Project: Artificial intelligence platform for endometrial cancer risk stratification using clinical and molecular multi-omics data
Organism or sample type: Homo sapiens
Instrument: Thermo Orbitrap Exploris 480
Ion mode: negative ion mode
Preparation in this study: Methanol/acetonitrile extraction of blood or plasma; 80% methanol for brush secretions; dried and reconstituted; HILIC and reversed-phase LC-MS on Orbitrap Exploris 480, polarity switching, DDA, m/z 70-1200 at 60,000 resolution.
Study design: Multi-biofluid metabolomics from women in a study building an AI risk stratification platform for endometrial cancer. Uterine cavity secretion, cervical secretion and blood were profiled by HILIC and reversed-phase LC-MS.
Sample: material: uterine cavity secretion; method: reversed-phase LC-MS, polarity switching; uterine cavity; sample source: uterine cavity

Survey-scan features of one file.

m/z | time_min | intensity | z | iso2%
458.651 | 0.77 | 1.6e6 | - | -
275.054 | 0.77 | 1.6e6 | - | -
300.749 | 0.77 | 1.5e6 | - | -
173.093 | 0.77 | 1.5e6 | - | -
520.603 | 0.77 | 1.5e6 | - | -
576.565 | 0.77 | 1.4e6 | - | -
476.622 | 0.77 | 1.4e6 | - | -
158.847 | 0.77 | 1.4e6 | - | -
125.018 | 0.77 | 1.3e6 | - | -
534.580 | 0.77 | 1.1e6 | - | -
344.731 | 0.77 | 1.1e6 | - | -
302.746 | 0.77 | 1.0e6 | - | -
166.975 | 0.77 | 9.8e5 | - | -
478.619 | 0.77 | 9.1e5 | - | -
446.671 | 0.77 | 9.1e5 | - | -
199.001 | 0.77 | 8.9e5 | - | -
298.752 | 0.77 | 8.2e5 | - | -
482.102 | 0.77 | 8.1e5 | - | -
168.944 | 0.77 | 7.3e5 | - | -
172.025 | 0.77 | 6.9e5 | - | -
416.666 | 0.77 | 6.9e5 | - | -
207.051 | 0.77 | 6.6e5 | - | -
340.736 | 0.77 | 6.3e5 | - | -
610.510 | 0.77 | 5.9e5 | - | -
426.084 | 0.77 | 5.7e5 | - | -
404.686 | 0.77 | 5.6e5 | - | -
258.075 | 0.77 | 5.6e5 | - | -
177.040 | 0.77 | 5.4e5 | - | -
552.551 | 0.77 | 5.0e5 | - | -
358.708 | 0.77 | 4.9e5 | - | -
448.668 | 0.77 | 4.7e5 | - | -
168.836 | 0.77 | 4.5e5 | - | -
623.618 | 0.77 | 4.5e5 | - | -
472.628 | 0.77 | 4.5e5 | - | -
130.889 | 0.77 | 4.4e5 | - | -
315.854 | 0.77 | 4.3e5 | - | -
453.784 | 0.77 | 4.2e5 | - | -
420.660 | 0.77 | 4.1e5 | - | -
201.099 | 0.77 | 4.0e5 | - | -
287.747 | 0.77 | 3.9e5 | - | -
254.775 | 0.77 | 3.8e5 | - | -
214.884 | 0.77 | 3.7e5 | - | -
290.088 | 0.78 | 1.2e6 | - | -
863.244 | 0.78 | 1.2e6 | - | -
274.104 | 0.78 | 1.1e6 | - | -
315.884 | 0.78 | 9.2e5 | - | -
317.882 | 0.78 | 7.4e5 | - | -
256.960 | 0.78 | 6.9e5 | - | -
192.034 | 0.78 | 5.6e5 | - | -
281.905 | 0.78 | 5.6e5 | - | -
865.243 | 0.78 | 5.4e5 | - | -
346.728 | 0.78 | 4.3e5 | - | -
196.843 | 0.78 | 4.1e5 | - | -
173.057 | 0.80 | 1.7e6 | - | -
279.908 | 0.80 | 1.5e6 | - | -
226.996 | 0.80 | 1.0e6 | - | -
80.917 | 0.80 | 1.0e6 | - | -
166.833 | 0.80 | 9.1e5 | - | -
275.088 | 0.80 | 8.9e5 | - | -
1025.296 | 0.80 | 7.5e5 | - | -
102.020 | 0.80 | 7.5e5 | - | -
252.778 | 0.80 | 7.2e5 | - | -
112.040 | 0.80 | 6.1e5 | - | -
170.833 | 0.80 | 5.0e5 | - | -
318.737 | 0.80 | 4.4e5 | - | -
257.879 | 0.80 | 4.4e5 | - | -
166.018 | 0.81 | 4.2e6 | - | -
183.016 | 0.81 | 2.3e6 | - | -
119.035 | 0.81 | 1.8e6 | - | -
199.011 | 0.81 | 1.5e6 | - | -
177.845 | 0.81 | 1.2e6 | - | -
179.842 | 0.81 | 1.0e6 | - | -
181.029 | 0.81 | 9.5e5 | - | -
692.186 | 0.81 | 6.9e5 | - | -
163.840 | 0.81 | 6.4e5 | - | -
469.044 | 0.81 | 3.9e5 | - | -
145.014 | 0.82 | 2.2e6 | - | -
116.035 | 0.82 | 1.6e6 | - | -
380.987 | 0.82 | 1.2e6 | - | -
114.020 | 0.82 | 1.1e6 | - | -
187.109 | 0.82 | 7.9e5 | - | -
185.057 | 0.82 | 7.7e5 | - | -
253.981 | 0.82 | 6.9e5 | - | -
402.969 | 0.82 | 5.7e5 | - | -
261.073 | 0.82 | 5.6e5 | - | -
288.120 | 0.83 | 4.3e6 | - | -
677.090 | 0.83 | 3.5e6 | - | -
168.018 | 0.83 | 3.2e6 | - | -
303.050 | 0.83 | 3.1e6 | - | -
219.019 | 0.83 | 3.0e6 | - | -
303.070 | 0.83 | 2.7e6 | - | -
404.014 | 0.83 | 2.6e6 | - | -
187.042 | 0.83 | 2.5e6 | - | -
285.073 | 0.83 | 2.5e6 | - | -
213.889 | 0.83 | 2.4e6 | - | -
671.082 | 0.83 | 2.3e6 | - | -
322.045 | 0.83 | 2.3e6 | - | -
336.061 | 0.83 | 2.1e6 | - | -
130.051 | 0.83 | 2.0e6 | - | -
649.100 | 0.83 | 1.9e6 | - | -
